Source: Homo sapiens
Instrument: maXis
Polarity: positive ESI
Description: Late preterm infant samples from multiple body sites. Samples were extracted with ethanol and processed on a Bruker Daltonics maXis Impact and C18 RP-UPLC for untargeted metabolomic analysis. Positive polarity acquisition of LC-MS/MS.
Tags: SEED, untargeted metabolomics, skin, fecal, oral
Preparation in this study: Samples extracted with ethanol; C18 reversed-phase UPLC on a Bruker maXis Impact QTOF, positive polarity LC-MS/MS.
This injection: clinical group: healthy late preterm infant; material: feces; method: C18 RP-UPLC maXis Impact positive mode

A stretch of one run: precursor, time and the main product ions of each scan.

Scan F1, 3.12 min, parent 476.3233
top, over 50%: 133.0910, 89.0629. high, 20 to 50%: 177.1185. mid, 5 to 20%: 459.2991, 391.1793, 264.1329, 198.0997, 134.0950, 87.0479. low, up to 5%: 90.0666.

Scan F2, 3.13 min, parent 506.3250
top, over 50%: 277.2004, 230.1470, 212.1350. high, 20 to 50%: 422.2802, 164.1126, 325.2224, 307.2125, 305.1963, 248.1584, 278.2038.

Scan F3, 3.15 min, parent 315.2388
top, over 50%: 149.0650, 98.1003. high, 20 to 50%: 105.0374, 201.1304, 84.0843. mid, 5 to 20%: 142.0911, 171.1548, 157.1397, 128.1114, 150.0685.

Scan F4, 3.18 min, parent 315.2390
top, over 50%: 149.0652. high, 20 to 50%: 105.0374. mid, 5 to 20%: 98.0997, 150.0689, 84.0840, 201.1301. low, up to 5%: 142.0911, 171.1557, 157.1389, 128.1111.

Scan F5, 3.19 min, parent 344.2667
top, over 50%: 105.0370, 163.0809, 86.1001. high, 20 to 50%: 181.0560, 199.1882. mid, 5 to 20%: 164.0856, 106.0403, 128.1121, 231.1772, 95.0503.

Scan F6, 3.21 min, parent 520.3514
top, over 50%: 133.0908, 89.0634. high, 20 to 50%: 177.1188. mid, 5 to 20%: 503.3257, 134.0948, 221.1468. low, up to 5%: 504.3280, 87.0480, 90.0673, 178.1230.

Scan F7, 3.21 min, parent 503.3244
top, over 50%: 133.0910, 89.0635. high, 20 to 50%: 177.1179. mid, 5 to 20%: 134.0943, 87.0476, 90.0667. low, up to 5%: 267.1669, 178.1188, 131.0737, 149.0645.

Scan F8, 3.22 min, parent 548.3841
top, over 50%: 337.1170. high, 20 to 50%: 133.0903, 548.3868, 177.1171. mid, 5 to 20%: 503.3235, 89.0634, 233.0863, 338.1198, 268.0911, 213.1290.

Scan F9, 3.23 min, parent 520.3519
top, over 50%: 133.0907, 89.0634. high, 20 to 50%: 177.1184. mid, 5 to 20%: 503.3274, 134.0949, 87.0473, 219.1100, 337.1147, 221.1437, 504.3286.

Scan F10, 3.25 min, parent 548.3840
top, over 50%: 337.1170. mid, 5 to 20%: 338.1194, 233.0847, 213.1305, 133.0915, 89.0625. low, up to 5%: 307.1607, 181.0540, 339.1248, 177.1174.

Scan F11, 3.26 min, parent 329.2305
top, over 50%: 149.0651, 155.1125. high, 20 to 50%: 105.0379, 329.2292. mid, 5 to 20%: 175.1253, 158.0995, 121.0697, 95.0896, 116.0754, 137.1005.

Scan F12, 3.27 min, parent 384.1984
top, over 50%: 251.1888, 268.2160. high, 20 to 50%: 286.2278, 157.1071, 145.1060, 269.2028. mid, 5 to 20%: 131.0901, 349.1643, 384.1985, 366.1877.

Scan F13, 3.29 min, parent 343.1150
top, over 50%: 181.0562. high, 20 to 50%: 105.0375, 163.0816. mid, 5 to 20%: 140.0512, 153.0611, 182.0584, 155.0752, 171.0715. low, up to 5%: 341.2074, 199.0675.

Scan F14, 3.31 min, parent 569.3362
top, over 50%: 569.3365. mid, 5 to 20%: 213.1311. low, up to 5%: 245.1046, 249.1215, 214.1337, 217.1090, 116.0747, 146.0686, 323.2079.

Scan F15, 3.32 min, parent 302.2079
top, over 50%: 142.0918. high, 20 to 50%: 188.0989. mid, 5 to 20%: 96.0848, 160.1028, 132.0343, 112.1164, 256.2011, 143.0946. low, up to 5%: 86.0280, 136.0672.

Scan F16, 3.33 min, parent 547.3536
top, over 50%: 337.1170. high, 20 to 50%: 133.0909, 89.0648, 338.1228, 267.1686. mid, 5 to 20%: 233.0890, 177.1187, 319.1186, 293.1471, 307.1639.

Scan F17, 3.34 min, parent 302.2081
top, over 50%: 142.0919. high, 20 to 50%: 188.0993, 96.0848. mid, 5 to 20%: 160.1028, 132.0344, 256.1996, 112.1170, 143.0949. low, up to 5%: 69.0741, 86.0273.

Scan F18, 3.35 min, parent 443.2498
top, over 50%: 215.0932, 187.0977, 159.1010. high, 20 to 50%: 116.0748, 116.0583. mid, 5 to 20%: 113.0753, 144.0536, 216.0941, 188.0994, 86.1001.

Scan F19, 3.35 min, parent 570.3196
top, over 50%: 213.1317. mid, 5 to 20%: 245.1043, 214.1345, 217.1083, 116.0752, 323.2090, 146.0691. low, up to 5%: 227.0927, 70.0685, 136.0806.

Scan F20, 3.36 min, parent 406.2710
top, over 50%: 230.1478, 323.2092. high, 20 to 50%: 212.1350, 371.2312, 164.1132, 194.1252, 127.1288, 324.2139, 196.1395. mid, 5 to 20%: 128.1135.

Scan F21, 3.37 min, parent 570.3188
top, over 50%: 213.1315. mid, 5 to 20%: 245.1051, 214.1345, 217.1089, 116.0755, 146.0692, 323.2099, 70.0693. low, up to 5%: 227.0936, 136.0809.

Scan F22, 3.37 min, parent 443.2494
top, over 50%: 187.0975, 215.0938. high, 20 to 50%: 159.1019, 116.0570, 116.0764. mid, 5 to 20%: 86.0994, 144.0536, 188.0985, 216.0948, 233.0880.

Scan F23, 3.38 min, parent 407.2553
top, over 50%: 323.2104, 230.1483, 371.2356, 212.1363. high, 20 to 50%: 164.1142, 196.1393, 324.2127, 128.1125. mid, 5 to 20%: 168.1067, 277.2036.

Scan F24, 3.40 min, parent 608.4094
top, over 50%: 133.0912, 89.0639. high, 20 to 50%: 177.1193, 267.1677, 591.3812. mid, 5 to 20%: 608.4053, 221.1469, 223.1888, 365.1512, 251.1852.

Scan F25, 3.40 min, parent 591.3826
top, over 50%: 133.0911, 89.0636. high, 20 to 50%: 177.1198, 145.1386. mid, 5 to 20%: 293.1503, 213.1310, 245.1055, 337.1196, 275.1003, 275.1397.

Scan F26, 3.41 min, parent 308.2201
top, over 50%: 139.0553. high, 20 to 50%: 128.0754, 291.1449, 129.1449, 223.1885, 195.1925, 121.0685, 84.0846. mid, 5 to 20%: 86.1011, 137.0646.

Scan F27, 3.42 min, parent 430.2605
top, over 50%: 216.1313. high, 20 to 50%: 159.0713. mid, 5 to 20%: 115.0436, 123.1216, 217.1354, 430.2605, 102.0961, 242.1486, 99.0486, 176.0977.

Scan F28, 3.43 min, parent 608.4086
top, over 50%: 267.1666. high, 20 to 50%: 133.0910, 293.1497. mid, 5 to 20%: 89.0649, 337.1189, 177.1183, 291.1318, 365.1498, 307.2117, 268.1713.

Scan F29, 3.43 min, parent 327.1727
top, over 50%: 325.2158, 137.0648. high, 20 to 50%: 307.2148, 207.1563. mid, 5 to 20%: 163.0815, 121.0681, 98.1010, 131.0537, 133.0698, 211.1507.

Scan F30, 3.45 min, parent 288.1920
top, over 50%: 128.0758. high, 20 to 50%: 82.0691, 174.0831. mid, 5 to 20%: 146.0870, 242.1854, 98.1010, 129.0789. low, up to 5%: 144.1078, 110.0638, 99.0852.

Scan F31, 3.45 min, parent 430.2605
top, over 50%: 216.1312. high, 20 to 50%: 159.0713. mid, 5 to 20%: 115.0428, 430.2596, 217.1352, 123.1202, 102.0966, 428.2419, 427.2904, 84.0853.

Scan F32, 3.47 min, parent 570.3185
top, over 50%: 213.1317, 167.0768. high, 20 to 50%: 245.1042. mid, 5 to 20%: 193.0926, 214.1351, 405.2055, 387.1959, 227.0941, 163.0826, 217.1069.

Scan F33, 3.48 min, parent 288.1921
top, over 50%: 128.0757. high, 20 to 50%: 82.0689, 174.0826. mid, 5 to 20%: 146.0861, 242.1848, 98.1012, 129.0782, 99.0850. low, up to 5%: 110.0643, 144.1080.

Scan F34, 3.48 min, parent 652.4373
top, over 50%: 337.1178. high, 20 to 50%: 133.0910. mid, 5 to 20%: 89.0637, 338.1215, 177.1189, 635.4094. low, up to 5%: 652.4410, 213.1326, 221.1471, 134.0950.

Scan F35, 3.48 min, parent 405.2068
top, over 50%: 167.0768. mid, 5 to 20%: 163.0816, 246.1447, 105.0372, 168.0794, 193.0944, 131.0524, 161.0665, 219.1139, 121.0693.

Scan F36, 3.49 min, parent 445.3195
top, over 50%: 199.1882, 86.1001. high, 20 to 50%: 227.1842, 219.1423. mid, 5 to 20%: 169.1409, 72.0842, 200.1925, 185.1718, 120.0704, 228.1863.

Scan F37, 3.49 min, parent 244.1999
top, over 50%: 198.1920. mid, 5 to 20%: 180.1823, 130.1267, 199.1945, 142.1279, 95.0888, 170.1989, 178.1693, 96.0851. low, up to 5%: 86.0977.

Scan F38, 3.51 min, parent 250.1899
top, over 50%: 121.0693. high, 20 to 50%: 114.0703. mid, 5 to 20%: 93.0748, 103.0577, 234.1916, 139.1168, 91.0586, 105.0476, 250.1905, 122.0731.

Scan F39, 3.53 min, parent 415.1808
top, over 50%: 263.0908, 245.0796. high, 20 to 50%: 227.0678. mid, 5 to 20%: 264.0940, 205.0941, 246.0815, 281.1024, 415.1817, 173.0658, 217.0940.

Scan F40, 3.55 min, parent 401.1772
top, over 50%: 272.1619. high, 20 to 50%: 211.1014. mid, 5 to 20%: 167.0768, 173.0751, 273.1650, 217.0944, 229.1020, 337.1703, 174.0851, 247.1129.

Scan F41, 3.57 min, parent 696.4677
top, over 50%: 133.0912, 177.1196. high, 20 to 50%: 89.0633, 679.4453, 696.4643. mid, 5 to 20%: 213.1314, 395.2186, 221.1477, 694.3364, 175.1021.

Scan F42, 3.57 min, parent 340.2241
top, over 50%: 184.1407, 163.0823, 105.0380. mid, 5 to 20%: 267.1660, 338.1248, 181.0524, 164.0848. low, up to 5%: 128.0763, 110.0665, 185.1441.

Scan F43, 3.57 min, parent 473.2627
top, over 50%: 245.1056, 217.1092, 146.0692. mid, 5 to 20%: 174.0643, 116.0757, 246.1073, 104.0571, 307.2163, 86.1002, 147.0731.

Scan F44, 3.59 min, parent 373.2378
top, over 50%: 135.1225, 193.1665, 109.1062, 211.1779. high, 20 to 50%: 175.1557, 137.1015, 151.1552. mid, 5 to 20%: 119.0901, 133.1063, 95.0900.

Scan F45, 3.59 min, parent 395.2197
top, over 50%: 395.2215. mid, 5 to 20%: 297.2357, 157.1081, 133.1066, 279.2268, 145.1067, 393.2012, 159.1239, 119.0900, 200.0990.

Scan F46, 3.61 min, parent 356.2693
top, over 50%: 98.1007, 183.1935. high, 20 to 50%: 211.1892, 155.1243. mid, 5 to 20%: 86.1008, 99.1042, 127.1282, 243.1808, 184.1961. low, up to 5%: 100.1161.

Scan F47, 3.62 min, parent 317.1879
top, over 50%: 107.0537, 149.0659. high, 20 to 50%: 133.0701, 105.0383. mid, 5 to 20%: 147.0867, 187.1200, 108.0569, 150.0689, 145.0713. low, up to 5%: 121.0689.

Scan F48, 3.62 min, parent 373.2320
top, over 50%: 212.1365. high, 20 to 50%: 109.1061, 149.0668, 135.1222, 240.1335, 133.0925, 89.0638, 193.1649, 211.1773, 194.1249.

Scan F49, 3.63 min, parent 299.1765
top, over 50%: 107.0538. high, 20 to 50%: 237.1013. mid, 5 to 20%: 211.0833, 133.0702, 147.0855, 223.0819, 145.0705, 187.1205, 108.0575, 219.0890.

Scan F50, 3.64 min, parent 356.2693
top, over 50%: 98.1005, 183.1938. high, 20 to 50%: 211.1898. mid, 5 to 20%: 155.1236, 86.1008, 100.1170, 127.1297, 243.1792, 184.1954. low, up to 5%: 99.1042.

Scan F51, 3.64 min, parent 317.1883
top, over 50%: 149.0660, 107.0537. high, 20 to 50%: 105.0385. mid, 5 to 20%: 150.0698, 133.0707. low, up to 5%: 187.1195, 147.0867, 108.0579, 145.0707, 106.0411.

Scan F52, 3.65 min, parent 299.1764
top, over 50%: 107.0539. high, 20 to 50%: 237.1022, 219.0886, 211.0834, 223.0839. mid, 5 to 20%: 199.0835, 159.1230, 261.1385, 205.0727, 238.1077.

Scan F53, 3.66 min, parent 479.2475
top, over 50%: 107.0537. high, 20 to 50%: 133.0701, 187.1186. mid, 5 to 20%: 147.0867, 281.1633, 173.0663, 161.1040, 121.0703, 149.0661, 297.1593.

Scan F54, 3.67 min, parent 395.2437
top, over 50%: 89.0639, 133.0904. high, 20 to 50%: 204.0537, 124.0917, 160.1179, 393.1767, 262.1679, 393.2116, 204.1107, 177.1179.

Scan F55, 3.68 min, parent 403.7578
top, over 50%: 133.0901, 226.1163, 89.0648. high, 20 to 50%: 251.0891, 144.1073, 285.1957, 174.0799, 277.1049, 240.1217, 233.0872.

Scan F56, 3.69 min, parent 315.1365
top, over 50%: 149.0665. high, 20 to 50%: 105.0383, 107.0540. mid, 5 to 20%: 133.0706, 150.0694. low, up to 5%: 237.1013, 105.0745, 106.0418, 95.0541, 134.0759.

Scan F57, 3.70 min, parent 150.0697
top, over 50%: 105.0395. high, 20 to 50%: 95.0538. mid, 5 to 20%: 77.0428, 106.0430. low, up to 5%: 96.0567, 150.0691, 78.0463, 107.0451.

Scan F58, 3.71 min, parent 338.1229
top, over 50%: 130.0709, 176.0785. mid, 5 to 20%: 105.0384, 215.0327, 131.0738, 285.0761, 230.0802, 177.0816, 146.1029, 197.0212.

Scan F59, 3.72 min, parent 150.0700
top, over 50%: 105.0400. high, 20 to 50%: 95.0539, 77.0432. mid, 5 to 20%: 106.0429. low, up to 5%: 96.0562, 78.0468, 150.0700.

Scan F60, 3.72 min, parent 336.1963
top, over 50%: 130.0711, 176.0786. high, 20 to 50%: 105.0386, 230.0805, 215.0324, 285.0775. mid, 5 to 20%: 197.0207, 267.0658, 179.0097, 131.0740.
